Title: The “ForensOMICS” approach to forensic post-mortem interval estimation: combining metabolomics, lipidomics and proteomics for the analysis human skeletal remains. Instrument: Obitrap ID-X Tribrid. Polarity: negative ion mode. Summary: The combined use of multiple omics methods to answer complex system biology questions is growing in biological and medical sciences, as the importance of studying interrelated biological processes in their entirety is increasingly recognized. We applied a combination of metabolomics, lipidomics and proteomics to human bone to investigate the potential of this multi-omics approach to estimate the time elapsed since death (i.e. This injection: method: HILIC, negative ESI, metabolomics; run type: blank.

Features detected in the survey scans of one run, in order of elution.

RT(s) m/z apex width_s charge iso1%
503 237.951 9.4e3 10 - -
503 198.077 8.4e3 5 - -
503 393.910 7.4e3 8 - -
504 355.978 3.5e4 10 1 37
504 279.000 2.3e4 10 - -
504 308.933 1.9e4 31 - -
504 314.930 1.5e4 8 - -
504 334.939 1.2e4 28 - -
504 331.126 1.2e4 6 - -
504 354.938 9.3e3 22 - -
504 223.979 8.5e3 5 - -
504 398.123 5.4e4 11 1 19
504 327.086 4.6e4 10 1 12
504 298.060 3.1e4 11 - -
504 128.035 2.1e4 9 - -
504 426.126 1.4e4 7 - -
504 155.991 1.3e4 5 - -
504 214.833 1.2e4 7 - -
504 496.161 1.2e4 9 - -
504 430.165 1.0e4 13 - -
504 309.101 9.5e3 7 - -
504 378.084 9.2e3 10 - -
504 382.136 8.4e3 10 - -
504 311.169 7.8e3 13 - -
504 540.992 7.5e3 9 - -
504 115.921 5.4e4 5 - -
504 328.998 4.7e4 15 - -
504 408.133 3.6e4 11 1 24
504 124.984 3.4e4 3 - -
504 306.076 2.3e4 2 - -
504 310.096 2.2e4 11 - -
504 184.032 2.0e4 3 - -
504 235.030 1.8e4 2 - -
504 398.025 1.8e4 6 - -
504 279.057 1.2e4 2 - -
504 160.912 1.1e4 8 - -
504 226.978 1.0e4 5 - -
504 338.013 9.1e3 6 - -
504 370.869 9.0e3 27 - -
504 346.027 8.8e3 8 - -
504 550.208 8.6e3 11 - -
504 390.089 7.5e3 4 - -
504 267.036 7.4e3 6 - -
504 197.093 7.2e3 12 - -
505 175.981 3.0e4 3 - -
505 328.070 2.3e4 10 - -
505 341.102 1.4e4 10 - -
505 479.170 1.2e4 15 - -
505 146.908 1.1e4 8 - -
505 114.936 1.1e4 5 - -
505 439.139 8.1e3 8 - -
505 372.046 8.0e3 3 - -
505 291.966 1.1e4 6 - -
505 383.113 1.1e4 7 - -
505 355.082 9.1e3 8 - -
506 325.071 8.4e3 10 - -
506 123.902 6.2e4 5 - -
506 144.924 4.9e4 7 - -
506 116.929 3.9e4 17 - -
506 302.055 1.8e4 8 - -
506 288.909 1.0e4 15 - -
506 268.996 8.6e3 3 - -
506 244.960 8.3e3 3 - -
506 359.953 7.8e3 6 - -
506 384.097 1.4e4 7 - -
506 114.936 1.2e4 2 - -
506 163.024 8.9e3 2 - -
506 366.122 7.6e3 15 - -
507 158.912 1.1e4 12 - -
507 212.835 1.1e4 7 - -
507 293.028 1.0e4 18 - -
507 360.879 7.4e3 8 - -
507 444.908 1.9e4 48 - -
508 376.920 2.7e4 54 - -
508 236.953 4.2e4 23 - -
508 436.887 2.6e4 27 - -
508 124.040 2.9e4 69 - -
509 368.899 2.0e4 24 - -
509 115.921 6.7e4 6 - -
509 514.864 7.6e3 16 - -
511 356.940 1.7e4 27 - -
511 173.409 1.1e4 5 - -
512 294.982 7.2e3 12 - -
512 112.981 1.2e4 7 - -
513 220.960 1.0e4 2 - -
514 504.875 1.7e4 30 - -
514 149.937 1.1e4 8 - -
514 332.969 7.5e3 22 - -
515 134.865 1.8e4 24 - -
515 469.913 1.7e4 16 - -
515 398.951 1.3e4 13 - -
515 458.869 1.0e4 14 - -
515 147.963 9.7e3 15 - -
515 258.916 7.4e3 13 - -
515 160.936 7.3e3 17 - -
516 112.989 2.0e4 2 - -
516 112.991 1.7e4 2 - -
516 114.936 7.2e3 3 - -
516 397.889 3.3e4 13 - -
516 260.916 2.1e4 15 - -
